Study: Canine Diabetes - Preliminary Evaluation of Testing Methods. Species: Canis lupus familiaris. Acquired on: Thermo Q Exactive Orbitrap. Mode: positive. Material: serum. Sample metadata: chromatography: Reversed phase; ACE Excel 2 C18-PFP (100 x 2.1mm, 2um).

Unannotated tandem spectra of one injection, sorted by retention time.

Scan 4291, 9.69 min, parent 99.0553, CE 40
m=56.9651 h=100 / m=83.0131 h=31 / m=57.0373 h=29 / m=99.0559 h=29 / m=72.0443 h=28 / m=84.0965 h=26

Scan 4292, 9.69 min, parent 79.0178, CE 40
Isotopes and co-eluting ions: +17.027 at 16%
m=56.9650 h=100 / m=60.0448 h=97 / m=52.0184 h=40 / m=56.2123 h=20

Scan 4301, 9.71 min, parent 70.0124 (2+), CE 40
m=107.3302 h=100 / m=63.7894 h=93 / m=83.0821 h=92 / m=107.6743 h=84 / m=95.9034 h=81

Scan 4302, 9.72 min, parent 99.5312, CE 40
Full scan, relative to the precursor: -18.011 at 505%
m=56.9650 h=100 / m=83.0125 h=75 / m=62.9023 h=54 / m=82.0288 h=51

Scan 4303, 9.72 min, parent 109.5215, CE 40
m=87.0040 h=100 / m=96.0092 h=26 / m=72.9370 h=6 / m=86.0063 h=5 / m=77.9987 h=5 / m=90.9477 h=4

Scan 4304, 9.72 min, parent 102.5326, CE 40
m=56.9651 h=100 / m=88.0232 h=34 / m=79.0178 h=24 / m=61.0398 h=11 / m=97.0287 h=5

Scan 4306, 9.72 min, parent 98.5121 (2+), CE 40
m=57.0450 h=100 / m=56.9652 h=100 / m=96.0094 h=59 / m=87.0040 h=31 / m=131.9740 h=26 / m=72.0443 h=23 / m=113.9639 h=22 / m=56.0499 h=20 / m=95.5973 h=17 / m=105.0454 h=16 / m=91.0456 h=16 / m=88.1235 h=15 / m=185.4361 h=15 / m=137.0338 h=14

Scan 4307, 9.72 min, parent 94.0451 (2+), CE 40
m=71.0291 h=100 / m=80.0343 h=45 / m=59.5213 h=22 / m=68.5265 h=13 / m=71.5297 h=13 / m=82.5370 h=9 / m=80.5348 h=7 / m=72.0279 h=7 / m=100.0243 h=4 / m=62.0237 h=4 / m=81.0334 h=3 / m=118.0348 h=3

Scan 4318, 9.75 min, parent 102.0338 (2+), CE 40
m=56.9651 h=100 / m=76.5151 h=51 / m=67.5100 h=46 / m=88.0231 h=37 / m=60.0446 h=27 / m=79.0177 h=26 / m=58.5048 h=10 / m=85.5206 h=7 / m=59.0606 h=6 / m=61.0398 h=6 / m=97.0285 h=6

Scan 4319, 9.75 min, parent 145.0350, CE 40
m=122.0191 h=100 / m=121.9661 h=76 / m=62.9293 h=53 / m=97.0076 h=28 / m=84.9597 h=17 / m=118.0648 h=12 / m=78.9970 h=9 / m=81.0144 h=8 / m=90.0197 h=6 / m=60.9580 h=6 / m=56.9651 h=6 / m=102.9700 h=6 / m=145.0348 h=4 / m=100.1122 h=3

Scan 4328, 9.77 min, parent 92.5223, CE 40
m=78.5117 h=100 / m=60.9578 h=64 / m=64.4110 h=59 / m=61.4828 h=59 / m=61.2628 h=56 / m=62.4831 h=54 / m=58.4033 h=51

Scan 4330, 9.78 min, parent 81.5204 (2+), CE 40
m=56.9650 h=100 / m=54.0341 h=33 / m=76.5151 h=23 / m=112.0542 h=21 / m=134.9416 h=19 / m=57.1060 h=19 / m=104.2417 h=19 / m=60.3267 h=18

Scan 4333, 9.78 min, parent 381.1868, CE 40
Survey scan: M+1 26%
m=125.0269 h=100 / m=274.3594 h=81 / m=111.2835 h=75 / m=176.3707 h=74 / m=86.7007 h=73 / m=133.3330 h=68 / m=56.8484 h=61

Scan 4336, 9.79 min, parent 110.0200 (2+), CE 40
m=87.0040 h=100 / m=113.9634 h=28 / m=96.0094 h=27 / m=131.9740 h=22 / m=86.5056 h=6 / m=72.9371 h=6 / m=98.5121 h=5 / m=87.5057 h=5 / m=77.9988 h=4 / m=97.0095 h=4 / m=88.0041 h=3

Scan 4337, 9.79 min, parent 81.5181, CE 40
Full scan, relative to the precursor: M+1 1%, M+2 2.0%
m=56.9651 h=100 / m=54.0341 h=38 / m=72.0457 h=17

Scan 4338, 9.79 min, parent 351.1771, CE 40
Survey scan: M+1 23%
m=177.8247 h=100 / m=351.1780 h=89 / m=119.4116 h=78 / m=53.6681 h=76 / m=95.5362 h=66 / m=211.7122 h=65 / m=59.6826 h=65 / m=163.4181 h=63 / m=163.4326 h=63

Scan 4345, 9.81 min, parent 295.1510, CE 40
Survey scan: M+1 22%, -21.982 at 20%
m=295.1523 h=100 / m=123.0415 h=48 / m=146.3215 h=43 / m=134.3509 h=43 / m=68.8257 h=42 / m=107.8737 h=42 / m=55.1374 h=42 / m=149.7082 h=41 / m=111.2501 h=41 / m=58.7218 h=38 / m=161.5798 h=38 / m=124.5311 h=38

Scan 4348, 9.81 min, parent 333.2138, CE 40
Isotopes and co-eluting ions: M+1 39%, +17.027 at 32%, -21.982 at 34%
m=307.3444 h=100 / m=164.0126 h=96 / m=111.0629 h=94 / m=142.8757 h=90

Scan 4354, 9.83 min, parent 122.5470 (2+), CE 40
m=88.0231 h=100 / m=56.9650 h=82 / m=79.0179 h=80 / m=76.5152 h=39 / m=67.5099 h=36 / m=97.0285 h=9 / m=58.5047 h=9 / m=70.0126 h=7 / m=90.5258 h=6 / m=85.5206 h=5 / m=99.5309 h=5 / m=88.5250 h=4

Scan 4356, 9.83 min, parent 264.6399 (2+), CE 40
m=56.9651 h=100 / m=212.1059 h=84 / m=223.6132 h=64 / m=333.5884 h=51 / m=220.0130 h=49 / m=62.7407 h=47 / m=158.9672 h=46 / m=273.2993 h=45 / m=106.9820 h=44 / m=351.2937 h=44 / m=75.1938 h=41 / m=177.9161 h=40 / m=55.5993 h=40 / m=73.3234 h=38

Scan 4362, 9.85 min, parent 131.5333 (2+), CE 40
m=97.0096 h=100 / m=87.0040 h=60 / m=88.0041 h=57 / m=76.5151 h=30 / m=85.5204 h=25 / m=98.0072 h=23 / m=88.0231 h=20 / m=99.5120 h=20 / m=133.9744 h=17 / m=115.9637 h=17 / m=96.0094 h=16 / m=106.0146 h=15 / m=56.9651 h=14 / m=89.0021 h=13

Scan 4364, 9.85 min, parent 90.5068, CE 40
m=56.9651 h=100 / m=84.9578 h=7 / m=78.0366 h=7 / m=74.0046 h=7

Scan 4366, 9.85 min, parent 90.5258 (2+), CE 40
m=56.9650 h=100 / m=76.5151 h=71 / m=67.5100 h=29 / m=85.5201 h=16 / m=88.0226 h=15 / m=140.8383 h=15 / m=66.6621 h=14 / m=119.1025 h=13 / m=72.8785 h=12 / m=114.2851 h=12 / m=57.0444 h=11 / m=62.4135 h=11

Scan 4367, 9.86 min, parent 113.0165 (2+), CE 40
m=89.0019 h=100 / m=98.0069 h=99 / m=117.9590 h=36 / m=91.0008 h=33 / m=99.0057 h=33 / m=90.0006 h=29 / m=135.9699 h=28 / m=107.0124 h=13 / m=89.5029 h=12 / m=72.9370 h=10 / m=78.5117 h=9 / m=108.0114 h=9 / m=90.9477 h=9 / m=68.0494 h=8

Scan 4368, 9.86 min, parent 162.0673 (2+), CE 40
m=84.9600 h=100 / m=116.9664 h=93 / m=140.0300 h=91 / m=139.9820 h=41 / m=80.9450 h=23 / m=56.9653 h=21 / m=189.0445 h=21 / m=107.5990 h=19 / m=125.5250 h=19 / m=54.6142 h=19 / m=69.9164 h=19 / m=85.6871 h=18 / m=79.4521 h=18 / m=61.7804 h=17

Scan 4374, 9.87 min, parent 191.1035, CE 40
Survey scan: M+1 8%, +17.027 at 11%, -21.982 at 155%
m=128.0191 h=100 / m=73.0647 h=48 / m=70.9419 h=25 / m=66.9601 h=23

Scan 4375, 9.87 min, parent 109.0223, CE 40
m=87.0040 h=100 / m=96.0094 h=29 / m=86.0064 h=11 / m=77.9985 h=5 / m=72.9369 h=5 / m=74.9978 h=3

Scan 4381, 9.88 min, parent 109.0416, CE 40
m=87.0040 h=100 / m=96.0094 h=29 / m=86.0066 h=13 / m=72.9372 h=7 / m=77.9986 h=5 / m=90.9477 h=4 / m=95.0118 h=3

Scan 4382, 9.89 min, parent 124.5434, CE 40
m=60.9579 h=100 / m=90.0196 h=86 / m=81.0141 h=61 / m=58.9611 h=14 / m=56.9650 h=13 / m=99.0247 h=12 / m=83.0602 h=11 / m=89.0210 h=11 / m=59.9612 h=5 / m=84.0443 h=4

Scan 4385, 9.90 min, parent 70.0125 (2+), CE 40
m=111.8935 h=100 / m=80.5617 h=95 / m=87.9619 h=94 / m=134.7045 h=93 / m=56.2815 h=93 / m=55.2315 h=92 / m=87.0167 h=91 / m=88.8347 h=88
